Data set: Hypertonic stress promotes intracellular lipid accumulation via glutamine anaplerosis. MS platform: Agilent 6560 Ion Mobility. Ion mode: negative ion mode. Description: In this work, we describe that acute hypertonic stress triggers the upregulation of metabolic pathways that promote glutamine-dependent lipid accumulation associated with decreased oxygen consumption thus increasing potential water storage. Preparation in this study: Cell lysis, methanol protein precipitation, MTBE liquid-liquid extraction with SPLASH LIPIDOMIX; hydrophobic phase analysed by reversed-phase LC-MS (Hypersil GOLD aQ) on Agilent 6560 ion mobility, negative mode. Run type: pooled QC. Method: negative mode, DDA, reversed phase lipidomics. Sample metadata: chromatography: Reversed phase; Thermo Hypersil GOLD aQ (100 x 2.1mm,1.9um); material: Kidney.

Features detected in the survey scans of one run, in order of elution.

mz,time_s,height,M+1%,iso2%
515.0189,205,3.5e3,-,-
505.0155,205,3.4e3,-,-
473.0118,205,3.3e3,-,-
487.0216,206,3.6e3,-,-
243.1602,206,3.4e3,-,-
413.0100,206,3.4e3,-,-
308.9992,207,4.2e3,-,-
503.0179,207,3.7e3,-,-
319.0011,207,3.5e3,-,-
483.0143,208,3.6e3,-,-
355.0108,208,3.5e3,-,-
533.0153,208,3.5e3,-,-
661.0274,209,3.4e3,-,-
537.0177,209,3.4e3,-,-
307.0042,212,3.5e3,-,-
492.3175,213,4.4e3,37,-
579.0268,213,3.3e3,-,-
293.1759,217,4.5e3,-,-
257.1754,218,4.2e3,-,-
309.1735,219,3.5e3,-,-
586.3154,221,3.8e3,50,-
295.2278,225,5.5e3,30,-
504.3178,228,7.8e3,40,-
271.1912,228,3.3e3,-,-
499.2664,230,7.5e3,22,-
481.2572,230,4.5e3,-,-
144.9918,231,4.9e3,-,-
959.5983,231,4.7e3,71,33
421.2266,232,6.9e3,22,-
513.3035,232,6.2e3,-,-
575.3245,232,4.9e3,-,-
562.3155,232,3.9e3,-,-
620.2934,232,3.8e3,-,-
463.3371,233,3.7e3,-,-
173.0454,237,4.7e3,-,-
1382.9999,237,3.8e3,99,48
161.0455,238,5.5e3,-,-
973.6344,239,8.0e3,61,27
782.5756,239,4.4e3,61,-
174.9559,239,4.0e3,-,-
176.9981,240,3.7e3,-,-
145.0505,241,6.0e3,-,-
528.2749,242,5.3e3,35,-
1073.6653,243,4.2e3,71,-
774.5743,243,3.3e3,44,-
452.2733,244,4.3e3,-,-
265.1477,246,3.4e3,-,-
911.5971,247,8.0e3,55,21
1049.6648,247,5.8e3,57,28
321.2430,250,4.0e3,-,-
295.2279,251,7.7e3,24,-
566.3126,251,4.3e3,-,-
479.2969,252,7.5e3,-,-
578.3535,252,3.7e3,-,-
297.2431,253,4.9e3,28,-
595.2890,254,1.0e4,-,-
540.3214,254,1.0e4,19,-
389.2558,254,7.3e3,30,-
993.5943,256,5.4e3,58,-
552.2730,256,4.2e3,35,-
1025.5619,257,6.7e3,58,-
616.3281,257,6.4e3,41,-
596.2921,257,3.9e3,-,-
951.5476,259,3.5e3,66,-
615.3493,261,7.1e3,-,-
568.2655,265,5.4e3,-,-
528.2923,265,9.0e3,-,-
347.2589,265,4.9e3,-,-
520.3492,266,1.0e4,38,-
1001.5626,266,9.3e3,55,-
1027.5762,267,4.4e3,52,40
409.2372,269,4.0e3,-,-
488.2784,272,5.1e3,-,-
410.2676,273,3.4e3,-,-
571.2887,274,7.7e3,40,-
534.3277,276,3.6e3,-,-
477.2813,277,7.9e3,-,-
488.3223,280,5.6e3,36,-
269.2124,280,3.7e3,-,-
417.2107,284,9.6e3,29,-
650.4031,285,4.6e3,-,-
436.2834,285,3.5e3,-,-
269.0004,285,3.4e3,-,-
464.2789,288,5.3e3,-,-
510.2920,292,9.6e3,30,-
512.3370,296,5.3e3,-,-
608.3195,299,5.2e3,42,-
623.3207,300,8.0e3,-,-
997.6256,300,5.4e3,60,-
557.3214,300,3.9e3,-,-
947.6106,302,3.9e3,68,-
1023.6412,304,4.6e3,65,-
973.6258,306,9.0e3,-,-
594.3417,307,9.7e3,37,-
530.3186,307,5.9e3,-,-
1056.7005,307,4.3e3,61,-
1030.6846,310,6.0e3,52,-
641.3772,310,5.6e3,-,-
974.6297,310,5.1e3,-,-
1623.1263,310,4.1e3,71,45
624.3252,310,3.5e3,-,-
512.3623,311,6.2e3,-,-
981.6731,311,5.9e3,34,-
590.3765,311,4.1e3,-,-
1100.7745,312,4.5e3,-,-
515.3752,313,5.2e3,-,-
1093.7300,313,4.0e3,-,-
634.3345,314,4.3e3,-,-
1049.6560,314,4.1e3,60,-
1008.6903,315,4.1e3,-,-
1013.7290,316,8.9e3,55,-
535.3050,317,4.0e3,-,-
664.4187,318,6.5e3,-,-
971.6819,321,3.6e3,41,-
553.3256,321,3.4e3,-,-
964.6407,322,1.0e4,60,16
271.2280,322,5.5e3,-,-
481.3066,322,3.8e3,-,-
957.5993,323,8.7e3,63,-
546.2821,324,5.0e3,37,-
594.3697,326,3.7e3,-,-
959.6450,327,7.6e3,61,20
713.3520,328,4.7e3,43,-
532.3424,330,3.5e3,-,-
1005.6876,331,3.7e3,-,-
516.3109,331,6.6e3,41,-
594.3511,333,3.8e3,-,-
594.3406,334,4.5e3,-,-
297.2435,336,6.2e3,-,-
917.6357,338,1.0e4,55,-
491.3232,338,5.0e3,-,-
1080.6727,338,3.4e3,81,-
694.4301,339,5.1e3,56,-
1033.7195,340,4.7e3,55,27
410.2763,340,4.2e3,-,-
490.3289,340,3.8e3,-,-
600.3853,343,6.6e3,35,-
943.6506,343,6.0e3,47,-
875.5887,343,4.2e3,54,-
945.6656,346,6.8e3,59,-
1059.7347,346,4.0e3,44,-
435.2877,348,3.8e3,-,-
580.3617,349,6.4e3,44,-
512.3324,349,4.8e3,-,-
517.3372,349,4.0e3,-,-
625.3367,351,3.7e3,-,-
520.3852,352,3.9e3,-,-
453.3940,352,3.4e3,-,-
511.3038,353,1.0e4,-,-
227.2014,353,5.0e3,-,-
278.2206,353,4.0e3,-,-
525.3030,354,8.3e3,32,-
623.4155,357,5.9e3,43,-
449.3128,358,3.4e3,-,-
492.3103,359,4.3e3,-,-
618.3772,360,7.5e3,45,20
537.3196,366,8.6e3,41,-
477.3426,368,3.8e3,-,-
352.1945,368,3.4e3,-,-
475.3271,369,3.7e3,-,-
371.2199,372,3.5e3,-,-
540.3649,373,6.9e3,46,-
259.2430,374,8.6e3,27,-
381.3372,376,4.5e3,-,-
585.3518,376,4.1e3,-,-
173.0453,376,3.5e3,-,-
636.3503,376,5.0e3,55,-
459.3225,377,6.0e3,46,-
549.3633,377,5.2e3,28,-
450.2987,379,4.8e3,42,-
596.3708,379,3.8e3,-,-
852.6104,379,3.4e3,57,-
215.0924,379,3.3e3,-,-
452.3136,385,3.4e3,-,-
1029.6872,387,6.2e3,-,-
548.2966,388,8.7e3,35,-
485.3398,388,5.6e3,-,-
534.3554,389,5.5e3,-,-
719.5641,392,8.1e3,43,-
692.4499,392,5.7e3,-,-
291.2326,393,8.2e3,-,-
678.4000,393,3.8e3,-,-
411.3473,393,3.4e3,-,-
354.3011,396,5.0e3,-,-
341.0052,398,4.3e3,-,-
246.9997,398,3.6e3,-,-
299.2592,402,4.2e3,-,-
650.4039,403,3.4e3,-,-
445.3168,407,4.8e3,35,-
620.3931,408,1.0e4,40,-
146.9655,408,4.0e3,-,-
267.2328,409,4.8e3,-,-
339.0061,411,3.6e3,-,-
307.0008,412,3.6e3,-,-
433.0128,415,3.7e3,-,-
437.3032,417,5.7e3,39,-
722.4611,417,3.6e3,-,-
308.9998,419,3.4e3,-,-
415.0200,421,3.4e3,-,-
276.9919,421,3.3e3,-,-
291.0061,422,3.5e3,-,-
301.0064,425,3.4e3,-,-
580.3975,427,4.3e3,39,-
319.0023,428,3.7e3,-,-
357.0009,428,3.5e3,-,-
226.9956,428,3.3e3,-,-
144.9915,431,4.8e3,-,-
313.0781,431,4.6e3,-,-
638.5760,433,3.5e3,-,-
463.2898,436,3.6e3,-,-
165.0190,437,7.7e3,-,-
394.3329,437,7.1e3,-,-
565.0219,437,3.5e3,-,-
231.0874,439,4.4e3,-,-
301.0077,439,3.4e3,-,-
215.0919,440,3.6e3,-,-
429.2120,440,3.5e3,-,-
665.5896,441,4.0e3,-,-
433.3319,441,3.9e3,-,-
359.1701,441,3.8e3,-,-
327.2526,442,3.8e3,-,-
173.0453,444,4.9e3,-,-
691.6060,446,6.3e3,52,-
439.3777,446,3.4e3,-,-
519.0263,446,3.3e3,-,-
363.0061,447,3.6e3,-,-
467.3730,448,3.5e3,-,-
415.2324,449,4.6e3,-,-
649.3843,449,3.9e3,-,-
387.2014,450,4.7e3,-,-
293.1775,450,4.3e3,-,-
995.5929,450,3.5e3,-,-
515.0204,450,3.3e3,-,-
666.5097,451,7.4e3,57,-
788.5437,451,7.3e3,59,-
339.1994,451,6.4e3,-,-
155.0711,451,4.2e3,-,-
329.1606,451,4.1e3,-,-
587.0216,451,3.4e3,-,-
487.2541,451,3.3e3,-,-
265.1479,451,7.7e3,-,-
127.0398,451,4.8e3,-,-
431.2277,451,4.7e3,-,-
481.4253,451,4.1e3,-,-
547.0255,451,3.9e3,-,-
345.1552,451,3.9e3,-,-
1094.9296,451,3.8e3,-,-
139.0762,451,3.8e3,-,-
357.1896,451,3.8e3,-,-
411.3477,451,3.6e3,-,-
403.1966,451,3.6e3,-,-
551.4663,451,3.6e3,-,-
297.1530,452,8.0e3,-,-
459.2289,452,5.4e3,-,-
453.3941,452,4.4e3,-,-
373.1857,452,4.4e3,-,-
139.0069,452,4.2e3,-,-
273.1338,452,4.0e3,-,-
445.2426,452,4.0e3,-,-
111.0451,452,3.9e3,-,-
671.0372,452,3.7e3,-,-
461.2371,452,3.5e3,-,-
447.2222,452,3.5e3,-,-
523.4714,452,3.4e3,-,-
994.5886,453,5.4e3,-,-
551.3791,453,5.2e3,37,-
489.2736,453,4.8e3,-,-
341.1822,453,4.4e3,-,-
313.2379,453,3.6e3,-,-
509.4205,453,3.6e3,-,-
287.1175,453,3.3e3,-,-
299.2589,454,7.1e3,-,-
185.0815,454,4.4e3,-,-
669.4574,455,4.1e3,-,-
531.0216,455,3.5e3,-,-
423.3847,456,6.5e3,35,-
533.2926,458,4.5e3,-,-
319.2640,460,7.1e3,-,-
641.0295,462,3.4e3,-,-
455.0139,462,3.4e3,-,-
468.3081,463,3.5e3,-,-
325.2745,464,4.7e3,-,-
465.4309,468,8.2e3,45,-
469.0212,471,3.5e3,-,-
508.3411,472,6.2e3,37,-
319.0025,472,4.5e3,-,-
176.9978,472,3.6e3,-,-
284.9994,472,3.3e3,-,-
431.0106,474,3.7e3,-,-
281.0008,474,3.6e3,-,-
351.0062,474,3.4e3,-,-
308.9996,475,3.9e3,-,-
341.0030,475,3.7e3,-,-
401.0089,475,3.6e3,-,-
373.0105,476,4.1e3,-,-
363.0085,477,3.6e3,-,-
323.0111,480,3.7e3,-,-
453.3949,482,5.2e3,-,-
497.0205,482,3.5e3,-,-
648.4243,483,5.5e3,48,-
265.1482,483,3.5e3,-,-
155.0713,485,4.1e3,-,-
427.3226,485,4.1e3,-,-
431.2271,485,3.4e3,-,-
325.1843,485,9.6e3,-,-
311.1692,485,7.4e3,-,-
165.0191,485,7.0e3,-,-
185.0278,485,6.9e3,-,-
139.0064,486,4.2e3,-,-
523.4721,486,3.7e3,-,-
461.2362,486,3.6e3,-,-
383.0096,488,3.4e3,-,-
389.2694,489,4.6e3,-,-
661.0358,489,3.4e3,-,-
493.0179,492,3.4e3,-,-
560.3725,495,7.5e3,35,-
369.0016,498,3.6e3,-,-
339.0058,498,3.6e3,-,-
319.0030,500,3.9e3,-,-
915.5985,501,6.7e3,55,27
582.4142,505,9.0e3,36,-
276.9937,505,3.7e3,-,-
391.0039,505,3.6e3,-,-
355.0129,506,3.5e3,-,-
289.0087,510,3.4e3,-,-
194.9892,511,3.5e3,-,-
165.0405,512,5.7e3,-,-
301.0077,512,3.6e3,-,-
226.9954,514,4.2e3,-,-
323.0133,514,3.5e3,-,-
296.9967,516,3.8e3,-,-
307.0010,516,3.8e3,-,-
241.0088,517,3.6e3,-,-
471.0124,520,3.4e3,-,-
415.0162,521,3.5e3,-,-
695.6368,525,3.7e3,-,-
363.0052,525,3.5e3,-,-
687.0368,525,3.5e3,-,-
808.5343,526,5.7e3,44,-
173.0454,527,3.7e3,-,-
593.4053,528,4.6e3,-,-
489.2723,528,3.5e3,-,-
1269.7646,529,1.0e4,67,40
1286.7565,529,5.2e3,61,-
395.2433,529,5.1e3,-,-
543.0286,529,3.5e3,-,-
357.1901,529,3.5e3,-,-
185.0278,530,6.7e3,-,-
165.0192,531,7.9e3,-,-
311.1689,531,7.1e3,-,-
325.1848,531,7.0e3,26,-
139.0070,531,3.9e3,-,-
387.2013,531,3.7e3,-,-
577.0355,531,3.5e3,-,-
505.3308,533,3.9e3,-,-
281.0028,533,3.4e3,-,-
834.5497,534,6.1e3,58,-
818.5544,535,4.2e3,53,-
465.0153,535,3.4e3,-,-
591.0277,536,3.4e3,-,-
146.9658,538,3.8e3,-,-
549.0234,538,3.3e3,-,-
144.9917,541,4.8e3,-,-
433.0110,541,3.7e3,-,-
319.0015,542,3.8e3,-,-
495.0203,543,3.7e3,-,-
280.9954,544,3.9e3,-,-
204.9905,544,3.8e3,-,-
465.4315,546,6.6e3,35,-
415.0155,546,3.5e3,-,-
535.0208,547,3.4e3,-,-
437.0168,548,3.5e3,-,-
624.4245,550,1.0e4,34,-
423.0103,552,3.4e3,-,-
291.0059,553,4.9e3,-,-
677.4341,556,8.0e3,47,-
369.3009,556,5.2e3,-,-
405.0140,556,3.9e3,-,-
455.0146,557,3.5e3,-,-
335.2956,558,9.0e3,27,-
308.9997,558,4.0e3,-,-
307.0035,558,4.0e3,-,-
339.0065,558,3.6e3,-,-
399.0087,559,4.3e3,-,-
317.0023,559,3.5e3,-,-
536.3721,560,6.0e3,38,-
351.0072,560,4.3e3,-,-
281.0029,560,3.7e3,-,-
449.0129,560,3.4e3,-,-
236.9971,561,3.9e3,-,-
369.0029,561,3.8e3,-,-
813.5979,561,3.8e3,54,-
633.0341,561,3.5e3,-,-
325.0027,561,3.4e3,-,-
829.5935,562,7.0e3,66,-
176.9978,563,4.1e3,-,-
298.9950,563,3.5e3,-,-
497.0197,563,3.5e3,-,-
283.0032,563,3.3e3,-,-
487.0198,564,4.2e3,-,-
